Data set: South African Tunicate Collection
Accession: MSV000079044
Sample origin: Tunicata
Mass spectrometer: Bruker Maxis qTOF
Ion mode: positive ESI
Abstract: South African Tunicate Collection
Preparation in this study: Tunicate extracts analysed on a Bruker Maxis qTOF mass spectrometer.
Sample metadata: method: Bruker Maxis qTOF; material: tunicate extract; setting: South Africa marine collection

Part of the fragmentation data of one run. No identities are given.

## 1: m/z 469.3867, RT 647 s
- 451.364/2
- 466.318/2
- 467.307/2
- 469.387/100

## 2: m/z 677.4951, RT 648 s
- 156.073/4
- 175.074/3
- 184.069/3
- 239.092/5
- 248.144/3
- 294.139/5
- 295.297/3
- 343.302/3
- 495.269/4
- 553.773/3
- 583.900/3
- 674.459/8
- 675.465/8
- 677.496/100

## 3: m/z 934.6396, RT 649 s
- 219.175/26
- 415.176/69
- 416.176/19
- 471.238/71
- 472.242/17
- 527.299/95
- 528.302/29
- 563.234/17
- 581.236/27
- 583.363/26
- 619.286/18
- 750.423/18
- 806.492/16
- 934.632/100

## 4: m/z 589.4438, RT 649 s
- 111.040/4
- 156.076/11
- 199.107/3
- 213.081/8
- 337.160/4
- 391.203/4
- 419.240/5
- 421.260/6
- 479.254/12
- 480.263/5
- 481.281/4
- 533.373/4
- 586.469/5
- 589.444/100

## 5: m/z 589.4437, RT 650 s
- 111.042/3
- 156.078/4
- 186.083/4
- 193.051/4
- 213.073/4
- 215.088/5
- 337.160/4
- 367.135/3
- 419.236/4
- 463.302/3
- 479.261/4
- 533.376/3
- 587.554/5
- 589.442/100

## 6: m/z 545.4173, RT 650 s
- 112.048/3
- 210.049/5
- 230.816/5
- 283.269/4
- 293.136/7
- 333.165/5
- 419.273/8
- 487.902/4
- 501.831/4
- 543.263/4
- 543.428/4
- 545.420/100

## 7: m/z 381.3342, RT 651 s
- 199.149/6
- 278.704/6
- 309.173/6
- 347.296/4
- 361.801/5
- 365.317/6
- 379.121/4
- 381.335/100

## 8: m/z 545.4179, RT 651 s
- 173.146/4
- 199.092/3
- 225.123/4
- 293.130/4
- 333.169/4
- 334.174/5
- 366.182/4
- 403.244/4
- 419.270/6
- 420.286/5
- 485.826/3
- 543.375/5
- 545.418/100

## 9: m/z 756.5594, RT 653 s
- 184.073/51
- 337.105/20
- 383.203/16
- 384.210/9
- 423.192/10
- 495.334/11
- 517.304/10
- 535.332/19
- 647.454/45
- 648.447/26
- 748.994/9
- 754.532/10
- 754.571/9
- 756.559/100

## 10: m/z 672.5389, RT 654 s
- 237.110/42
- 251.092/63
- 309.191/47
- 325.175/91
- 350.201/48
- 438.305/43
- 529.372/48
- 535.469/44
- 577.545/44
- 610.462/48
- 654.633/49
- 655.502/68
- 656.517/95
- 672.544/100

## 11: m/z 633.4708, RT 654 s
- 141.054/1
- 155.068/5
- 200.100/2
- 243.118/2
- 259.113/1
- 278.284/3
- 287.147/1
- 318.127/1
- 507.326/2
- 546.220/1
- 618.610/2
- 630.415/2
- 630.596/2
- 633.471/100

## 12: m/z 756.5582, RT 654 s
- 184.073/33
- 253.074/7
- 271.080/6
- 337.108/26
- 365.139/7
- 423.196/6
- 503.335/6
- 536.330/6
- 647.447/22
- 648.450/11
- 753.503/5
- 754.535/8
- 754.632/6
- 756.563/100

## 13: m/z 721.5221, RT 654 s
- 163.156/8
- 184.073/27
- 325.268/8
- 361.278/9
- 437.206/7
- 546.480/10
- 549.336/10
- 607.346/8
- 685.428/10
- 708.544/22
- 718.537/6
- 719.469/29
- 719.601/7
- 721.524/100

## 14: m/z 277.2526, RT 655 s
- 131.085/5
- 136.087/7
- 137.095/10
- 254.062/15
- 275.118/5
- 275.242/9
- 277.253/100

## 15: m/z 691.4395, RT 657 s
- 184.073/18
- 205.087/56
- 233.083/37
- 244.134/18
- 251.091/91
- 252.095/24
- 269.102/27
- 308.148/17
- 516.324/17
- 631.413/15
- 632.451/15
- 688.473/80
- 689.480/64
- 691.442/100

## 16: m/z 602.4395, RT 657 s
- 161.059/28
- 179.071/30
- 189.054/22
- 207.065/58
- 208.067/14
- 225.077/100
- 226.080/13
- 321.130/16
- 411.275/15
- 433.257/39
- 493.277/17
- 545.382/38
- 600.422/17
- 602.440/52

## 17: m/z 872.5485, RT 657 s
- 184.073/11
- 229.145/7
- 300.186/7
- 326.177/8
- 336.158/8
- 344.202/11
- 372.188/11
- 408.208/11
- 701.424/9
- 812.531/17
- 813.549/8
- 869.567/9
- 870.626/11
- 872.550/100

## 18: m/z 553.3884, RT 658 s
- 142.943/7
- 177.114/5
- 242.285/6
- 270.279/9
- 277.312/6
- 283.264/6
- 301.187/4
- 312.316/4
- 385.210/5
- 550.488/5
- 550.622/5
- 551.364/9
- 551.633/6
- 553.390/100

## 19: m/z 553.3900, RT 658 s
- 194.054/4
- 245.164/4
- 270.293/3
- 271.216/5
- 280.266/3
- 306.278/4
- 530.234/4
- 536.453/4
- 550.378/3
- 550.635/5
- 551.335/4
- 551.375/9
- 551.630/6
- 553.389/100

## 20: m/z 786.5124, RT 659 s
- 184.073/22
- 300.169/8
- 318.172/15
- 328.156/12
- 346.165/21
- 364.178/8
- 442.224/7
- 614.357/15
- 666.469/10
- 674.383/7
- 726.492/12
- 727.513/10
- 784.471/5
- 786.513/100

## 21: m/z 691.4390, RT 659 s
- 205.087/30
- 233.082/17
- 251.092/55
- 252.096/11
- 256.158/11
- 263.151/14
- 269.105/10
- 516.328/11
- 576.357/14
- 632.448/10
- 687.454/11
- 688.477/73
- 689.478/66
- 691.441/100

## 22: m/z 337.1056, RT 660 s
- 184.168/14
- 240.155/7
- 256.262/9
- 276.274/4
- 300.875/6
- 303.309/7
- 321.306/13
- 335.133/7
- 335.180/9
- 335.221/8
- 337.106/100

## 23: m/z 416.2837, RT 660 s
- 136.059/4
- 149.023/7
- 162.079/8
- 167.035/4
- 206.051/4
- 268.204/6
- 329.283/5
- 330.359/5
- 356.280/11
- 373.325/6
- 383.305/6
- 388.260/8
- 414.274/13
- 416.285/100

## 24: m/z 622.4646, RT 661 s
- 135.060/8
- 189.154/7
- 244.134/8
- 311.298/12
- 325.206/9
- 340.358/6
- 619.401/13
- 620.450/7
- 622.462/100

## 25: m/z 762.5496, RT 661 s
- 184.073/15
- 185.078/2
- 300.162/2
- 334.275/5
- 423.192/2
- 494.308/2
- 535.318/3
- 582.479/2
- 600.497/2
- 647.444/7
- 648.452/5
- 759.573/30
- 760.577/18
- 762.549/100

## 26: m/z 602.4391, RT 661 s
- 179.071/6
- 207.069/15
- 225.078/15
- 226.083/6
- 376.165/5
- 378.189/8
- 433.255/9
- 488.299/5
- 490.314/29
- 491.317/12
- 493.279/6
- 545.388/5
- 600.421/11
- 602.439/100

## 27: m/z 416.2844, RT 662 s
- 111.044/8
- 149.021/5
- 162.077/10
- 356.287/5
- 374.302/9
- 413.263/12
- 414.269/10
- 416.285/100

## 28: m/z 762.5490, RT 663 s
- 184.073/9
- 334.272/3
- 494.310/2
- 517.313/2
- 535.322/2
- 536.350/1
- 582.482/2
- 647.446/4
- 648.450/4
- 649.458/1
- 744.539/1
- 759.572/17
- 760.578/14
- 762.549/100

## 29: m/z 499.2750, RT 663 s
- 153.059/16
- 181.048/21
- 182.056/7
- 199.060/6
- 255.123/21
- 423.239/10
- 469.390/7
- 496.331/6
- 497.291/6
- 497.366/7
- 499.275/100

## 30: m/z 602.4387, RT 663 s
- 93.073/11
- 144.077/11
- 161.062/11
- 207.061/42
- 225.077/41
- 433.261/34
- 434.257/12
- 463.305/13
- 490.315/15
- 493.278/12
- 545.378/23
- 600.421/47
- 600.569/14
- 602.438/100

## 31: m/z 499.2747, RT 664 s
- 109.065/24
- 125.058/8
- 137.059/9
- 153.054/15
- 181.049/100
- 182.052/18
- 199.061/45
- 200.063/18
- 255.125/50
- 256.125/8
- 496.433/8
- 496.573/8
- 497.329/9
- 499.277/36

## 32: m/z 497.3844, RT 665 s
- 109.065/41
- 110.069/7
- 125.059/10
- 135.043/6
- 137.058/7
- 153.055/42
- 181.050/100
- 182.053/15
- 199.063/28
- 255.122/43
- 453.796/7
- 455.308/7
- 456.314/6
- 495.348/9

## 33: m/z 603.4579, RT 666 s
- 175.135/8
- 179.071/6
- 199.096/9
- 366.368/7
- 378.180/5
- 490.314/9
- 511.285/11
- 519.371/10
- 584.428/5
- 600.423/7
- 600.495/8
- 600.603/8
- 601.463/12
- 603.458/100

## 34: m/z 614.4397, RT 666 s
- 255.123/4
- 337.101/6
- 372.174/3
- 390.189/12
- 391.192/3
- 489.807/5
- 502.315/25
- 503.313/6
- 558.378/3
- 559.396/3
- 612.400/5
- 612.529/4
- 612.592/9
- 614.441/100

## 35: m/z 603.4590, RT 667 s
- 177.084/5
- 194.055/8
- 207.062/8
- 228.102/6
- 295.204/6
- 315.195/6
- 337.239/6
- 381.310/7
- 464.864/7
- 587.453/5
- 600.574/5
- 601.369/5
- 601.461/16
- 603.460/100

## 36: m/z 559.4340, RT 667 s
- 184.074/5
- 212.240/7
- 293.136/4
- 297.018/7
- 321.317/12
- 443.236/8
- 456.312/6
- 511.390/6
- 556.340/5
- 557.373/8
- 557.439/16
- 557.501/6
- 557.578/9
- 559.434/100

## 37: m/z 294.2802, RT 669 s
- 126.088/12
- 155.145/7
- 161.103/7
- 183.183/15
- 197.189/6
- 211.205/6
- 221.117/6
- 260.249/5
- 277.272/11
- 292.271/6
- 294.280/100

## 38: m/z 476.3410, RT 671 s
- 99.025/8
- 166.017/12
- 194.048/46
- 195.053/10
- 279.276/8
- 282.226/7
- 384.309/6
- 444.316/50
- 445.315/14
- 446.309/5
- 474.337/5
- 474.423/9
- 476.343/100

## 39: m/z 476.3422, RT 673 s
- 135.058/9
- 148.063/11
- 162.078/12
- 163.081/9
- 166.015/16
- 168.011/8
- 194.050/100
- 206.049/8
- 384.312/15
- 444.315/73
- 445.314/24
- 446.317/8
- 457.397/10
- 476.341/75

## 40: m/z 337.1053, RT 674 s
- 249.146/6
- 321.318/3
- 333.057/6
- 335.179/3
- 335.289/3
- 335.331/41
- 337.104/100

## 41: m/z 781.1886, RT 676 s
- 184.074/30
- 333.162/10
- 337.108/41
- 355.066/9
- 357.069/11
- 359.025/10
- 372.115/11
- 373.097/12
- 446.122/11
- 777.565/13
- 778.228/11
- 778.565/17
- 779.562/16
- 781.188/100

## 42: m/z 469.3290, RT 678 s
- 121.065/5
- 136.065/5
- 413.254/5
- 467.220/5
- 467.289/3
- 469.329/100

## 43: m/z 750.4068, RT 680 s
- 693.349/4
- 694.357/2
- 709.383/100
- 710.385/47
- 711.383/49
- 712.384/18
- 713.387/4

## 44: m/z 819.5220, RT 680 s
- 184.074/13
- 213.094/11
- 259.101/11
- 305.103/9
- 323.115/26
- 380.168/9
- 445.247/11
- 647.386/9
- 704.431/11
- 759.507/10
- 761.524/12
- 816.560/30
- 817.567/17
- 819.524/100

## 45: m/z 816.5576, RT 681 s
- 184.072/17
- 265.110/16
- 277.106/15
- 287.092/22
- 305.101/26
- 323.116/53
- 324.119/18
- 362.161/18
- 756.527/18
- 759.504/24
- 760.517/17
- 813.559/30
- 814.565/27
- 816.562/100

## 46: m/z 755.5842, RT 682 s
- 695.350/6
- 696.358/3
- 709.385/2
- 710.385/26
- 711.381/100
- 712.385/53
- 713.386/15
- 714.393/4
- 736.570/3
- 755.585/3

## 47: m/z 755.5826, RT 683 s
- 695.346/7
- 696.349/4
- 709.376/3
- 710.382/29
- 711.379/100
- 712.381/72
- 713.384/16
- 714.386/4

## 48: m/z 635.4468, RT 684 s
- 99.087/7
- 189.162/6
- 266.286/8
- 409.181/6
- 411.196/8
- 412.207/6
- 469.381/7
- 521.306/6
- 523.326/15
- 579.374/7
- 628.494/6
- 633.432/53
- 635.449/100

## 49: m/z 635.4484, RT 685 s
- 264.265/4
- 283.262/8
- 409.184/8
- 521.311/14
- 521.389/6
- 522.309/6
- 523.320/13
- 524.332/7
- 580.385/5
- 618.608/5
- 632.403/5
- 632.446/7
- 633.439/40
- 635.449/100

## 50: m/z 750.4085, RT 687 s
- 693.351/3
- 695.349/2
- 709.383/100
- 710.386/48
- 711.383/55
- 712.384/20
- 713.387/3

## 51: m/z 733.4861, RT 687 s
- 207.101/12
- 233.081/8
- 235.097/10
- 261.076/10
- 279.086/29
- 297.095/10
- 561.337/19
- 562.347/7
- 570.545/6
- 617.407/9
- 673.463/20
- 730.523/9
- 731.522/7
- 733.486/100

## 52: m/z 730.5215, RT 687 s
- 207.103/32
- 233.084/29
- 235.099/29
- 261.078/14
- 279.087/100
- 297.098/26
- 539.353/17
- 561.339/35
- 570.545/22
- 618.401/17
- 673.463/71
- 674.461/30
- 728.510/28
- 730.523/69

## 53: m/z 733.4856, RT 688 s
- 207.101/7
- 233.083/8
- 235.097/6
- 251.092/8
- 261.076/9
- 279.088/29
- 297.098/11
- 561.340/12
- 570.543/7
- 621.362/7
- 673.465/22
- 730.523/13
- 731.524/8
- 733.487/100

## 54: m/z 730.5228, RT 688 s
- 207.101/28
- 233.078/38
- 235.099/26
- 251.095/28
- 261.075/27
- 279.088/100
- 297.098/41
- 561.341/40
- 570.547/47
- 571.545/34
- 621.359/26
- 673.467/57
- 728.508/32
- 730.522/100

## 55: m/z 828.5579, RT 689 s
- 267.082/14
- 295.112/13
- 300.167/10
- 313.183/15
- 334.166/16
- 374.156/11
- 546.300/11
- 656.409/15
- 768.535/15
- 769.536/18
- 770.560/12
- 771.558/12
- 826.565/11
- 828.562/100

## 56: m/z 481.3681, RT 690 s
- 167.017/5
- 196.051/14
- 197.042/9
- 201.105/9
- 264.203/6
- 313.190/11
- 446.302/11
- 478.354/12
- 479.250/12
- 479.381/8
- 481.370/100

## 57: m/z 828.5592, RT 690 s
- 259.097/13
- 286.149/10
- 288.162/9
- 328.155/10
- 334.164/10
- 374.162/13
- 553.388/21
- 656.427/13
- 658.428/13
- 716.457/9
- 768.540/16
- 770.561/14
- 771.544/13
- 828.562/100

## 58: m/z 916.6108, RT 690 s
- 203.070/12
- 321.143/11
- 373.179/13
- 378.194/16
- 389.262/16
- 400.172/9
- 418.188/12
- 553.396/16
- 684.468/10
- 856.588/32
- 857.593/11
- 914.600/52
- 914.725/11
- 916.618/100

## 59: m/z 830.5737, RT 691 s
- 184.075/11
- 277.109/15
- 289.168/8
- 295.120/17
- 334.164/13
- 335.173/7
- 374.159/13
- 448.236/9
- 554.382/10
- 657.440/11
- 662.407/8
- 768.534/21
- 828.561/85
- 830.574/100

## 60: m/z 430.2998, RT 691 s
- 107.016/7
- 165.088/10
- 178.022/7
- 206.054/5
- 370.293/9
- 385.243/5
- 415.293/5
- 427.236/14
- 428.285/7
- 430.302/100

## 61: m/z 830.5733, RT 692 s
- 277.104/11
- 288.161/7
- 295.118/24
- 328.151/9
- 334.166/17
- 374.160/9
- 656.413/10
- 710.542/7
- 768.530/9
- 769.547/11
- 770.555/15
- 771.552/10
- 828.560/50
- 830.574/100

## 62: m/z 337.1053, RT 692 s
- 124.079/8
- 151.122/8
- 256.262/9
- 335.180/13
- 335.232/5
- 337.107/100

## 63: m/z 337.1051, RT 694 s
- 320.280/8
- 334.181/9
- 335.179/18
- 335.298/5
- 335.345/11
- 337.106/100

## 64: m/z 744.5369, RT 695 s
- 233.082/5
- 251.095/8
- 252.093/5
- 269.100/5
- 520.285/6
- 521.229/5
- 630.401/8
- 632.417/10
- 653.316/5
- 693.349/8
- 709.380/100
- 710.378/10
- 742.522/31
- 744.538/42

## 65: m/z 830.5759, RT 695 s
- 184.073/5
- 242.153/7
- 277.106/7
- 288.160/7
- 316.153/5
- 334.165/13
- 352.177/9
- 598.407/6
- 658.426/10
- 710.542/5
- 770.551/21
- 771.554/15
- 828.558/16
- 830.573/100

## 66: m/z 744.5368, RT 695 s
- 205.086/42
- 223.095/13
- 233.078/11
- 251.091/84
- 269.101/23
- 463.230/10
- 575.351/18
- 630.392/17
- 632.412/20
- 635.377/25
- 687.475/14
- 709.378/100
- 742.525/67
- 744.541/54

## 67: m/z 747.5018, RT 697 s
- 205.087/10
- 233.081/7
- 251.093/40
- 252.096/5
- 269.102/7
- 575.355/8
- 635.378/6
- 687.478/8
- 709.382/100
- 710.384/34
- 711.380/21
- 744.535/10
- 745.542/6
- 747.502/78

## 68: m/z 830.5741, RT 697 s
- 241.147/7
- 243.138/7
- 277.105/15
- 295.116/15
- 296.117/6
- 306.173/9
- 316.154/10
- 334.163/10
- 335.169/7
- 770.554/22
- 771.564/7
- 826.604/7
- 828.560/20
- 830.574/100

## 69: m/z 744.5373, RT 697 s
- 205.085/27
- 223.098/12
- 233.081/16
- 251.092/100
- 252.093/19
- 269.104/19
- 575.353/18
- 635.378/12
- 636.360/8
- 687.483/17
- 688.493/14
- 709.381/26
- 742.522/38
- 744.535/40

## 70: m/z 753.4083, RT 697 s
- 252.098/4
- 647.447/3
- 655.321/3
- 693.345/6
- 694.361/4
- 709.381/100
- 710.384/71
- 711.381/91
- 712.382/35
- 713.386/9
- 714.374/3
- 749.514/7
- 750.526/6
- 751.512/3

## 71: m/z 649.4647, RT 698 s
- 167.071/7
- 195.068/9
- 213.076/23
- 365.198/8
- 423.196/5
- 425.209/6
- 477.322/12
- 535.326/12
- 536.325/7
- 537.336/12
- 538.341/7
- 589.445/12
- 647.451/44
- 649.466/100

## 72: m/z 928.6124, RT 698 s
- 299.189/10
- 310.181/7
- 326.181/10
- 336.163/6
- 344.188/17
- 372.178/15
- 390.192/16
- 747.501/5
- 756.459/6
- 784.601/5
- 868.603/8
- 869.606/14
- 872.632/5
- 928.615/100

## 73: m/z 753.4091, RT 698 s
- 251.099/7
- 325.094/5
- 359.032/6
- 381.157/6
- 503.109/5
- 693.347/7
- 709.383/100
- 710.385/63
- 711.382/83
- 712.384/39
- 713.383/14
- 749.514/18
- 750.518/12
- 751.512/8

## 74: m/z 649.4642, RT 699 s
- 195.067/16
- 211.060/10
- 213.076/42
- 305.172/10
- 365.193/10
- 423.199/20
- 424.203/12
- 477.318/17
- 535.325/26
- 537.338/13
- 589.443/25
- 590.447/13
- 647.450/91
- 649.464/100

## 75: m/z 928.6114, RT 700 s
- 289.143/8
- 344.189/18
- 354.173/10
- 373.196/10
- 390.194/19
- 391.201/10
- 396.262/9
- 410.743/8
- 459.344/8
- 808.550/7
- 868.596/14
- 925.658/15
- 926.659/9
- 928.611/100

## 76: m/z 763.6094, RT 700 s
- 184.073/17
- 237.227/11
- 254.244/14
- 264.273/20
- 281.052/13
- 299.056/19
- 300.290/14
- 582.548/17
- 600.558/100
- 601.561/32
- 602.560/12
- 760.220/11
- 760.599/16
- 761.217/11

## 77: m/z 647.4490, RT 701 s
- 165.055/5
- 193.045/6
- 211.061/6
- 212.063/5
- 363.175/8
- 423.205/8
- 424.203/7
- 475.304/9
- 476.309/4
- 535.327/13
- 536.324/6
- 587.428/5
- 645.482/9
- 647.449/100

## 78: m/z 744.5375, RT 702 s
- 187.075/7
- 205.087/9
- 233.084/12
- 251.092/34
- 269.104/18
- 308.151/14
- 309.147/7
- 572.392/11
- 632.412/12
- 684.519/16
- 685.518/12
- 687.482/7
- 742.520/12
- 744.537/100

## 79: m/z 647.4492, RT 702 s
- 137.060/7
- 183.058/5
- 207.138/11
- 211.058/13
- 311.068/4
- 363.176/11
- 423.201/5
- 475.305/18
- 476.309/4
- 535.325/11
- 536.340/5
- 561.386/5
- 644.432/4
- 647.450/100

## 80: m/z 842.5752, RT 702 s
- 300.160/10
- 301.164/5
- 318.170/9
- 328.152/9
- 346.166/21
- 347.167/5
- 364.178/5
- 670.443/4
- 730.439/4
- 731.444/5
- 782.552/10
- 784.579/4
- 839.603/5
- 842.575/100

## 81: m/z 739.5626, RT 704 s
- 252.091/36
- 308.150/53
- 311.117/37
- 463.309/42
- 550.407/28
- 570.378/30
- 572.396/68
- 575.423/75
- 576.434/67
- 631.416/28
- 632.417/39
- 684.520/39
- 737.510/39
- 739.553/100

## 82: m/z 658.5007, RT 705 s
- 179.071/27
- 207.067/31
- 225.076/93
- 377.195/20
- 437.216/38
- 467.338/15
- 489.318/32
- 544.361/13
- 546.375/18
- 549.341/90
- 550.343/17
- 601.438/32
- 656.488/42
- 658.503/100

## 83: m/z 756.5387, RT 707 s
- 122.096/12
- 256.137/8
- 265.109/5
- 274.145/5
- 292.155/9
- 317.178/5
- 320.149/34
- 321.154/9
- 472.260/8
- 584.396/17
- 644.412/7
- 696.529/10
- 712.385/5
- 756.538/100

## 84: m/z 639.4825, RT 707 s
- 133.063/9
- 151.076/19
- 161.058/14
- 162.064/12
- 179.073/20
- 197.082/8
- 207.066/19
- 208.067/9
- 225.077/100
- 226.079/19
- 243.089/20
- 355.212/33
- 467.336/23
- 468.334/12

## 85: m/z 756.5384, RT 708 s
- 228.140/6
- 256.134/5
- 274.146/9
- 302.140/15
- 317.174/7
- 320.150/55
- 321.153/12
- 472.269/10
- 584.393/22
- 585.393/8
- 644.413/15
- 696.518/13
- 697.518/9
- 756.539/100

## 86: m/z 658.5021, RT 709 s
- 161.061/17
- 179.071/11
- 207.067/33
- 225.078/85
- 226.079/11
- 377.193/17
- 434.252/17
- 489.319/28
- 490.324/11
- 546.378/25
- 549.342/24
- 601.444/26
- 602.451/10
- 658.503/100

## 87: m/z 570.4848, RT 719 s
- 109.063/51
- 132.993/17
- 153.056/17
- 181.051/79
- 182.051/12
- 199.064/45
- 200.061/21
- 311.188/46
- 342.128/15
- 423.307/21
- 463.303/34
- 553.452/12
- 568.287/12
- 570.483/100

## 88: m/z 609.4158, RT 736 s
- 227.196/1
- 355.074/2
- 369.215/3
- 370.215/1
- 441.230/2
- 606.425/1
- 607.388/2
- 607.879/2
- 609.419/100

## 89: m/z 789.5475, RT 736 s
- 175.152/7
- 235.097/8
- 279.090/9
- 280.093/11
- 430.522/7
- 505.275/8
- 565.300/13
- 617.408/10
- 677.418/14
- 678.435/12
- 729.523/6
- 786.596/23
- 787.592/34
- 789.548/100

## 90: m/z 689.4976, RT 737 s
- 144.082/8
- 353.123/8
- 465.252/16
- 577.370/46
- 578.372/14
- 584.507/7
- 685.439/9
- 685.547/5
- 686.429/7
- 687.044/10
- 687.442/5
- 687.516/26
- 689.497/100

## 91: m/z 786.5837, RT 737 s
- 159.078/24
- 184.072/22
- 279.089/32
- 280.088/34
- 298.096/21
- 353.165/18
- 562.339/23
- 565.302/19
- 674.471/30
- 675.487/19
- 677.431/77
- 678.439/23
- 784.582/39
- 786.583/100
